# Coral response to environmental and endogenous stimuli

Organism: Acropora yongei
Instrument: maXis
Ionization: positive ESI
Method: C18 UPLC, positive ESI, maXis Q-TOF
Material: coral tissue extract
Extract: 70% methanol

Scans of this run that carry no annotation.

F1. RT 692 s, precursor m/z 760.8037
200.9480 23
216.9244 27
226.9502 100
270.9797 20
336.9213 40
362.9221 44
420.9027 24
422.8796 23
430.9149 22
472.9036 23

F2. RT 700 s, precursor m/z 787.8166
158.9649 47
200.9560 24
226.9518 100
242.9228 59
362.9230 35
401.9366 22
404.9095 36
430.9054 35
447.9104 24
764.5189 21

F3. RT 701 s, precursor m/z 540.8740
129.9823 19
135.0013 16
158.9596 24
200.9515 100
226.9569 19
242.9265 15
265.9709 36
270.9795 17
336.9280 17
538.5967 16

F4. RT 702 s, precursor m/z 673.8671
158.9613 36
200.9497 100
226.9504 86
265.9648 63
336.9266 55
379.9117 19
404.9227 23
465.2654 21
566.8781 27
671.5744 31

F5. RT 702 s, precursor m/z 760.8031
218.9215 32
226.9499 100
336.9277 22
352.8974 50
362.9199 48
363.9388 27
420.2672 22
420.8966 25
434.9031 21
472.9027 24

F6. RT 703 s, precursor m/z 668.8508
158.9650 25
216.9182 14
226.9518 90
362.9231 100
412.1827 15
430.9144 44
431.9184 21
498.8910 27
566.8860 28
634.8751 16

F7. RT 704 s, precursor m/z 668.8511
158.9631 37
209.1377 17
226.9519 100
294.9361 22
362.9247 50
363.9300 15
396.9142 15
430.9149 34
566.8868 25
570.9473 16

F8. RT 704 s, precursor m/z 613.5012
129.9916 53
158.9658 100
180.0714 54
200.9536 80
226.9455 83
232.9233 66
265.9718 49
282.9557 50
324.9838 66
358.1614 55

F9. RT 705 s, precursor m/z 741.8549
158.9647 51
200.9524 41
226.9547 54
265.9648 100
311.9293 18
336.9296 35
362.9308 37
401.9394 28
515.8833 28
566.8935 19

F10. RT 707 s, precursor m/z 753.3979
226.9540 47
362.9208 20
401.9294 22
430.9122 24
685.0672 14
685.4320 100
686.4432 85
687.4449 52
709.3832 35
711.3858 18

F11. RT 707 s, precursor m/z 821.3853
164.1748 19
216.9160 22
226.9528 61
362.9222 22
566.8782 20
605.8014 20
685.4366 100
686.4272 55
687.4333 22
688.4538 19

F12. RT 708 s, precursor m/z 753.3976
226.9517 29
329.2405 16
339.0663 16
392.9774 17
676.1710 16
685.4322 97
686.4464 100
709.3785 18
711.3914 19
712.3737 22

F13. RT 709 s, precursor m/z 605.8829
129.9877 22
134.0336 16
158.9620 27
200.9520 100
226.9508 49
249.1944 16
265.9604 46
265.9963 19
310.9306 22
336.9163 21

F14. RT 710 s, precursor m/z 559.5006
129.9836 23
158.9627 65
179.0603 19
193.0901 21
216.9186 42
226.9512 100
352.8983 20
354.9102 19
369.1396 19
374.9281 19

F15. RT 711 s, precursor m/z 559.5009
158.9640 92
200.9551 58
216.9227 100
218.9223 37
226.9502 57
289.0571 43
338.9425 43
366.9102 35
404.9109 43
489.3996 53

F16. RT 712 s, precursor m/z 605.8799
106.9640 18
129.9883 23
158.9633 21
197.9772 15
200.9522 100
226.9517 30
265.9628 66
268.9434 18
269.2560 15
337.1131 15

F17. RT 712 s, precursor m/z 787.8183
158.9630 25
200.9590 22
226.9514 100
249.1579 30
362.9325 43
375.9348 25
379.9195 18
446.9059 18
447.9011 25
515.9018 18

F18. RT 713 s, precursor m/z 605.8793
129.9920 21
130.9935 18
161.9732 13
197.9750 16
200.9510 100
226.9511 47
265.9643 52
336.9245 30
377.2503 13
603.3275 13

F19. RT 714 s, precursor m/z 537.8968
129.9863 27
132.9849 14
158.9651 28
200.9520 100
215.7762 16
226.9478 25
265.9569 25
281.2952 22
282.2784 19
405.2779 15

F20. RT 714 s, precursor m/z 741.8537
158.9613 39
200.9528 37
226.9505 100
265.9600 76
336.9258 39
362.9282 71
401.9350 52
404.9108 32
472.9015 36
582.8969 23

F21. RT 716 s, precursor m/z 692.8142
158.9627 60
200.9464 39
216.9191 56
218.9252 20
226.9503 100
265.9654 28
352.8987 47
354.8978 31
362.9284 42
381.1296 23

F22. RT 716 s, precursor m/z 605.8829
158.9681 20
197.9748 28
200.9515 100
209.0762 19
226.9533 74
242.9258 23
265.9631 68
270.9886 20
336.9250 22
603.5623 18

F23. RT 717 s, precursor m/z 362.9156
90.9728 12
136.0730 12
149.1236 10
158.9635 100
180.0728 13
202.0200 11
202.9999 10
226.9506 33
230.0609 39
232.0573 11

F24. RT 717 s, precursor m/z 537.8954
129.9872 100
158.9628 57
197.9729 38
200.9501 96
200.9852 32
226.9540 29
242.9439 27
282.2788 25
299.3038 48
479.2361 24

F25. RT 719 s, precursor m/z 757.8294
226.9507 100
294.9424 23
336.9262 20
362.9241 59
420.8816 29
566.9517 24
634.8938 24
686.4267 21
755.5658 19
755.6498 21

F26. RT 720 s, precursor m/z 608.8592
200.9514 64
226.9511 56
227.9533 13
265.9654 22
270.9737 19
336.9257 100
362.9292 18
367.1768 13
404.9174 45
405.9245 13

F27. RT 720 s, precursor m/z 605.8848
129.9890 26
200.9532 100
226.9519 76
265.9605 81
266.9790 18
323.1524 17
336.9250 29
463.1815 18
603.4317 31
603.4808 18

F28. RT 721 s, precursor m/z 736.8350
158.9659 39
174.9437 21
226.9509 100
362.9302 82
430.9205 65
498.9059 30
566.8975 44
567.9126 23
599.8588 21
634.8762 55

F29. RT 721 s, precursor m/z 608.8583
158.9620 46
200.9516 93
226.9537 36
242.9241 24
249.1517 29
265.9646 25
270.9772 26
336.9253 100
404.9173 55
570.8718 24

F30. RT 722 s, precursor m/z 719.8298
129.9917 13
226.9529 100
227.9630 22
294.9445 24
362.9238 18
378.9182 18
396.9146 15
404.9145 14
430.9195 21
566.9319 21

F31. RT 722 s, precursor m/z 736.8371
158.9654 35
226.9537 100
294.9374 33
362.9274 49
430.9090 30
498.9083 57
566.8835 26
634.8802 28
635.8993 30
702.8589 34

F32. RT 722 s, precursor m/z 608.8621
135.0036 12
158.9625 25
200.9526 100
226.9517 47
265.9654 17
270.9714 16
336.9318 57
362.9185 18
473.9174 18
540.9005 12

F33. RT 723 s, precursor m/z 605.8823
129.9899 26
158.9615 16
197.9763 30
200.9515 100
225.1172 16
226.9535 53
232.9081 20
243.9377 28
265.9608 33
603.4039 17

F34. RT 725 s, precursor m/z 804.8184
158.9655 20
226.9508 100
249.1612 10
362.9313 27
402.9244 11
430.9143 40
494.0835 11
498.8935 19
634.8725 16
770.8593 13

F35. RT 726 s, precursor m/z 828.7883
160.9678 16
226.9513 100
352.8993 20
362.9328 27
369.2136 16
420.8827 44
421.8940 17
430.9255 19
498.8992 32
566.8787 20

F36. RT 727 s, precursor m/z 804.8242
226.9499 100
242.9264 17
294.9322 25
362.9239 39
430.9121 66
498.9011 14
566.8752 17
634.8746 18
702.8749 22
770.8522 26

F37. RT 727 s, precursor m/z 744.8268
226.9507 35
265.9587 32
266.9843 23
336.9289 74
362.9261 26
401.9373 29
404.9195 26
430.9177 77
472.9022 100
610.9296 23

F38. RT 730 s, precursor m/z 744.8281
226.9496 100
336.9273 50
362.9313 27
404.9124 36
430.9137 26
469.9264 25
472.8986 40
474.9182 30
540.8949 30
608.8595 25

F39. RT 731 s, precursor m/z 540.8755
91.9808 24
135.0029 19
158.9607 20
197.9740 18
198.9938 20
200.9502 100
226.9511 40
265.9602 25
270.9753 20
413.1482 22

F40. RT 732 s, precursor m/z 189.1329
107.0850 15
117.0690 13
121.0908 15
134.0961 100
149.1196 28
150.1230 15
159.1061 12
160.1085 14
174.1098 13
175.1083 17

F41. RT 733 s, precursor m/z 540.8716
129.9908 17
135.0037 19
197.9787 19
200.9520 88
226.9506 38
242.9242 18
265.9614 60
266.9677 16
336.9236 100
362.9243 32

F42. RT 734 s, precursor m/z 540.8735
129.9884 27
158.9594 26
168.0630 16
200.9521 100
226.9523 55
239.9763 19
243.9398 29
356.1785 17
387.2940 15
510.3418 17

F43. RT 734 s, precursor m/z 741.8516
158.9647 51
159.9739 24
200.9508 47
226.9514 100
243.9480 19
265.9627 47
336.9271 77
362.9268 67
401.9317 64
470.9403 19

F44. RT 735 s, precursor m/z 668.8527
158.9651 24
226.9523 100
362.9245 22
365.1601 9
407.2185 10
429.2762 12
430.9144 25
498.9079 14
566.8944 18
634.8822 14

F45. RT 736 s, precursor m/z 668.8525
158.9572 33
226.9515 100
253.0930 17
294.9394 28
362.9278 80
430.9153 74
437.1901 19
498.9042 21
566.8865 31
634.8691 19

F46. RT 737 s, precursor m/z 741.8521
135.0056 18
200.9538 40
226.9544 35
227.9545 21
265.9623 100
266.9572 18
268.9391 17
336.9285 63
401.9444 23
446.8951 18

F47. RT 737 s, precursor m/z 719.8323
158.9661 23
174.9432 14
226.9527 100
227.9576 14
294.9436 19
311.9320 23
347.1769 14
349.2864 14
378.9039 15
430.9156 27

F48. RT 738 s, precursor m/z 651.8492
158.9634 100
197.9790 22
200.9474 22
226.9507 81
242.9281 32
243.9362 64
299.0101 22
362.9157 32
399.1913 23
469.9227 28

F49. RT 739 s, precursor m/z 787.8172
158.9660 28
226.9503 100
312.0270 16
362.9302 39
378.9069 28
430.9155 45
447.8999 41
515.8920 19
625.6165 16
785.5219 16

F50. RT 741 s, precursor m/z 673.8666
158.9659 32
200.9511 58
216.9230 18
226.9506 89
265.9621 100
266.9604 19
268.9377 20
336.9264 34
404.9179 38
430.9202 17

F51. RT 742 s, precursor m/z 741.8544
200.9515 86
226.9476 100
228.9632 24
265.9626 67
336.9256 45
362.9267 39
404.9189 43
430.9056 27
447.9083 27
472.9064 37

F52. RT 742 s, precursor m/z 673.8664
129.9893 19
158.9621 19
200.9508 100
226.9501 34
262.8763 18
265.9631 48
266.9627 25
336.9253 82
404.9187 21
472.9276 18

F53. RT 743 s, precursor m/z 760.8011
158.9632 17
216.9228 24
226.9519 100
242.9350 17
352.8999 17
354.8967 18
362.9207 25
404.9170 17
420.8849 28
430.9078 19

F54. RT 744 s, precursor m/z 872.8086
158.9602 33
226.9515 100
242.7245 18
362.9199 40
401.9641 21
430.9200 34
634.8666 36
736.8308 21
770.8518 20
838.8726 19

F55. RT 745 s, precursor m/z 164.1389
91.0573 7
106.0677 7
118.0614 7
120.0797 41
121.0849 17
134.0970 78
135.1037 100
136.1074 21
148.1121 28
149.1182 20

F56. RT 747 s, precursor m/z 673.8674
129.9865 19
150.1245 17
158.9689 18
200.9514 100
226.9518 74
227.9533 36
265.9616 88
294.9291 27
336.9260 50
420.8986 18

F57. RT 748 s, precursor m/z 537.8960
129.9866 65
132.9626 17
158.9659 34
197.9770 27
200.9506 100
203.1033 19
226.9509 30
236.9986 18
282.2798 17
378.9199 17

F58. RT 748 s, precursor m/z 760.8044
200.9564 24
226.9534 100
265.9671 28
286.9499 19
352.8982 21
362.9212 25
393.2935 19
420.8872 40
422.8952 19
472.9058 29

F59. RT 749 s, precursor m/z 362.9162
90.9768 33
158.9654 100
159.1197 18
159.9618 14
226.9553 16
230.0659 29
232.0588 15
240.0569 27
242.0501 16
322.1416 16

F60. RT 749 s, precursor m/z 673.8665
106.9457 18
158.9647 43
197.9689 20
200.9530 77
226.9521 100
265.9674 66
268.9607 21
333.9495 19
336.9281 53
430.9318 21

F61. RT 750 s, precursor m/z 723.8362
158.9621 30
185.0188 20
226.9502 100
294.9456 24
362.9253 38
363.9231 21
537.9286 21
540.8938 26
608.8827 27
685.4498 28

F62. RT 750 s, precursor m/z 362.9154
90.9734 20
91.9926 16
158.9656 100
197.9657 19
226.9473 36
230.0606 34
232.0577 42
240.0569 26
242.0559 16
319.2223 21

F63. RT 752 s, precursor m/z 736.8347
158.9634 31
226.9530 100
294.9402 14
321.3661 15
362.9299 51
428.0011 15
430.9159 59
498.9031 19
566.8860 32
702.8663 22

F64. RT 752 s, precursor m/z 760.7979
158.9623 15
160.9673 13
200.9525 25
226.9506 100
265.9579 28
352.9002 21
362.9277 20
430.9157 24
540.8771 16
556.8632 15

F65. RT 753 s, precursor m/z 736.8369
158.9639 21
184.0726 13
226.9509 100
362.9286 77
363.9304 19
430.9135 34
498.9114 28
502.7779 12
634.8827 30
702.8718 17

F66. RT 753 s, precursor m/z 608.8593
158.9636 26
200.9525 100
226.9507 30
250.1672 10
265.9656 16
268.9594 16
270.9749 14
336.9198 25
362.9289 16
378.9087 16

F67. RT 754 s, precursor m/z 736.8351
158.9629 38
226.9521 100
294.9380 26
362.9275 28
363.9335 13
430.9111 32
489.8976 10
566.8903 24
634.8916 12
702.8594 13

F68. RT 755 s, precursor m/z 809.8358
158.9639 31
226.9489 100
242.9268 18
265.9681 50
294.9353 28
333.9527 18
336.9313 39
362.9299 24
404.9147 39
579.8978 21

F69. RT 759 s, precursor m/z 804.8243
90.9813 14
158.9617 25
226.9507 100
294.9316 28
324.9525 15
362.9224 30
430.9109 43
431.9065 14
498.9014 20
634.8706 19

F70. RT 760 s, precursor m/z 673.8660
158.9632 49
200.9520 45
205.1633 20
226.9523 100
265.9585 61
268.9376 19
337.3933 21
401.9406 31
404.9405 25
604.3333 19

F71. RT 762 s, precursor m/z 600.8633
158.9648 48
226.9520 100
295.9398 14
318.2174 17
362.9265 45
396.8983 17
430.9138 51
431.9004 15
432.9306 15
498.9036 25

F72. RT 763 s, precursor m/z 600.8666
68.0358 12
158.9624 34
200.9505 24
226.9530 100
294.9470 16
336.9265 18
362.9316 59
430.9135 39
431.9130 15
566.8929 15

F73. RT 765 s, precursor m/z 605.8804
129.9893 24
158.9637 24
197.9781 14
200.9516 100
221.9891 16
226.9476 36
228.9606 13
265.9604 59
266.9594 14
336.9272 32

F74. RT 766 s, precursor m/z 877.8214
158.9616 34
226.9520 100
265.9628 39
336.9286 28
362.9250 26
401.9343 26
404.9095 42
469.9164 40
470.9212 28
472.8987 27

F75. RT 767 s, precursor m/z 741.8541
200.9529 48
226.9500 100
265.9633 85
298.9272 22
333.9522 26
336.9249 56
362.9234 41
401.9339 36
404.9120 53
469.9210 25

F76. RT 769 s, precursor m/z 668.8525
158.9630 15
226.9489 100
242.9207 14
268.9706 10
294.9326 13
362.9230 39
430.9131 26
498.9003 13
566.8868 19
634.8748 16

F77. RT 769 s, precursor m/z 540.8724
129.9892 23
135.0066 17
200.9513 100
226.9497 40
242.9254 12
243.9408 11
265.9584 18
287.1303 15
400.2928 13
522.3731 12

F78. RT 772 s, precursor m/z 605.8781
129.9887 30
197.9781 24
200.9523 72
226.9502 100
227.9529 18
265.9592 61
268.9648 17
336.9305 20
603.3038 16
603.4132 20

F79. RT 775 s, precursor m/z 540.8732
132.9889 14
158.9600 28
197.9753 18
200.9507 100
226.9479 15
243.9307 16
270.9709 19
506.3044 15
510.8462 16
515.9100 16

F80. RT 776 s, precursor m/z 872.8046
158.9660 31
226.9506 100
362.9260 15
430.9125 19
498.8986 26
566.8928 15
634.8660 18
702.8557 24
770.8451 19
771.8686 14

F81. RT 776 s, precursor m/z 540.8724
129.9876 29
134.9991 28
158.9645 27
197.9781 24
200.9510 100
226.9500 47
243.9427 13
265.9558 15
359.2032 14
365.1455 13

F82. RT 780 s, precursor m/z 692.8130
129.9849 19
158.9665 53
216.9225 58
226.9507 100
284.9077 30
352.8987 37
362.9295 19
404.9176 20
420.8855 22
422.8918 20

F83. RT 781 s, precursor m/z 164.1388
85.8920 13
106.0678 15
120.0801 32
134.0970 82
135.1039 100
136.1092 20
146.0975 16
148.1111 34
149.1187 14
164.1409 24

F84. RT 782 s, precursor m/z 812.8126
226.9501 91
336.9303 37
362.9216 83
404.9120 41
472.9067 100
498.9046 34
537.9138 33
540.8928 35
608.8768 76
676.8593 40

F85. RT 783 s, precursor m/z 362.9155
90.9768 18
134.0962 9
158.9641 100
159.9766 10
214.0528 9
226.9493 29
230.0587 30
231.0585 9
232.0591 20
242.0506 9

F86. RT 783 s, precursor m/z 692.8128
158.9647 23
200.9541 35
216.9203 29
226.9521 100
336.9255 39
352.8974 36
362.9287 37
404.9270 19
420.8922 19
472.9059 19

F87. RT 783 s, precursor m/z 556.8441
147.0056 23
158.9635 56
200.9529 25
216.9236 37
218.9199 44
226.9506 100
228.9584 21
230.9408 19
338.9315 32
481.3584 22

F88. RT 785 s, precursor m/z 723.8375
135.0057 12
158.9624 17
226.9498 100
336.9237 32
362.9278 21
404.9183 23
430.9164 27
540.8810 12
585.5565 11
587.1805 12

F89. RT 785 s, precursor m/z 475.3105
135.0033 70
158.9587 47
174.9459 34
200.9514 100
203.0571 33
216.9216 34
226.9476 37
341.1517 30
427.3468 42
442.2313 36

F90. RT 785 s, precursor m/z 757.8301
226.9507 100
265.9638 26
362.9272 43
420.8824 33
430.9187 40
472.9024 25
488.8737 30
498.9066 26
540.8958 27
624.8414 33

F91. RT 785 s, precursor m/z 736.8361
158.9626 31
226.9511 100
294.9489 14
362.9256 58
430.9121 64
432.9153 10
498.9005 35
566.8856 27
634.8770 27
702.8650 32

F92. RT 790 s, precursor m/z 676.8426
158.9645 14
200.9532 100
226.9515 33
242.9249 15
268.9386 7
336.9285 52
362.9243 8
404.9115 11
430.9122 15
446.9063 7

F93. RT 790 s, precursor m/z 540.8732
106.9529 9
135.0028 10
158.9663 16
174.9525 6
200.9523 100
202.9664 7
226.9535 25
242.9235 13
294.9382 7
378.9198 7

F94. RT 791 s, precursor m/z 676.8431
158.9653 13
200.9523 100
226.9512 52
268.9384 17
294.9359 22
336.9267 77
362.9250 26
378.9093 23
404.9195 20
430.9115 15

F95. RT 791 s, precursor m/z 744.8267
158.9651 36
174.9458 24
200.9534 100
226.9521 69
336.9262 93
362.9268 22
404.9153 61
446.8860 23
472.8998 41
566.8732 28

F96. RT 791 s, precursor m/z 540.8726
158.9633 28
174.9488 6
200.9517 100
201.9575 11
215.9933 6
226.9524 29
238.9077 6
242.9252 9
308.1720 7
310.9273 9

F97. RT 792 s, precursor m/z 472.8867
106.9516 18
123.0415 12
135.0044 15
146.9837 14
158.9660 55
200.9526 100
226.9554 32
262.1870 13
269.0663 16
335.8606 12

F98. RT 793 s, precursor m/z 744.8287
158.9628 16
226.9512 41
336.9207 40
404.9121 47
430.9131 40
472.9019 100
473.9074 17
498.8977 16
514.8750 20
540.8892 34

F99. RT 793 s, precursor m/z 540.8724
137.0527 7
158.9657 21
174.9388 7
200.9525 100
226.9497 48
246.9440 11
250.9160 7
270.9088 7
294.9295 7
382.9118 8

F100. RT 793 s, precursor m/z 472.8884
158.9622 23
180.1055 15
196.9418 16
200.9534 100
220.9299 16
226.9523 16
237.1114 18
262.9113 19
310.9219 16
311.1906 15

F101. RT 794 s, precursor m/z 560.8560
90.9781 15
158.9653 27
159.9637 12
220.9340 100
222.9271 12
226.9487 23
272.9320 14
288.9204 99
289.9211 17
419.8629 12

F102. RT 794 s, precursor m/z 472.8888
158.9647 77
175.0694 29
200.0625 39
200.9537 100
220.9370 31
226.9503 67
266.9127 32
310.9134 32
438.4055 30
438.8557 29

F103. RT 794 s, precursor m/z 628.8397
200.9547 9
220.9360 18
221.9417 9
226.9503 28
242.9253 10
288.9217 100
289.9350 10
290.9301 9
416.1765 8
544.8168 8

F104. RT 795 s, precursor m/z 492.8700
86.9091 9
124.0013 10
158.9635 14
200.9587 13
216.9213 9
220.9332 100
221.9353 10
222.9376 10
262.9186 11
288.9220 32

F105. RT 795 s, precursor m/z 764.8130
172.9822 20
226.9491 47
288.9217 100
289.9303 21
356.9064 60
368.1686 22
404.9327 29
424.8957 60
446.8912 21
628.8609 20

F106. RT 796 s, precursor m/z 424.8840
46.0479 13
220.9336 100
222.9268 12
238.9379 16
288.9231 20
302.8665 12
308.8841 12
324.1791 12
337.1960 13
357.2150 13

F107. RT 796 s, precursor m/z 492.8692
158.9639 14
159.9635 8
220.9330 100
226.9562 8
262.9194 15
279.8996 8
282.9008 8
288.9173 49
341.8826 8
346.8852 8

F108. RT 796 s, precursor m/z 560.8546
129.9887 12
220.9349 81
226.9487 23
227.9496 11
288.9190 100
290.9216 17
294.9496 17
306.9044 12
366.8785 12
386.8742 14

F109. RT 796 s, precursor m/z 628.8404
158.9647 18
220.9280 20
221.9473 12
226.9533 19
288.9212 100
356.9042 24
418.8707 13
424.3640 14
428.8815 13
462.8634 16

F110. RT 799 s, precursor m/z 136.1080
91.0518 16
93.0587 17
105.0563 16
106.0654 40
107.0666 16
119.0740 17
120.0810 60
121.0886 100
134.0977 52
136.1105 33
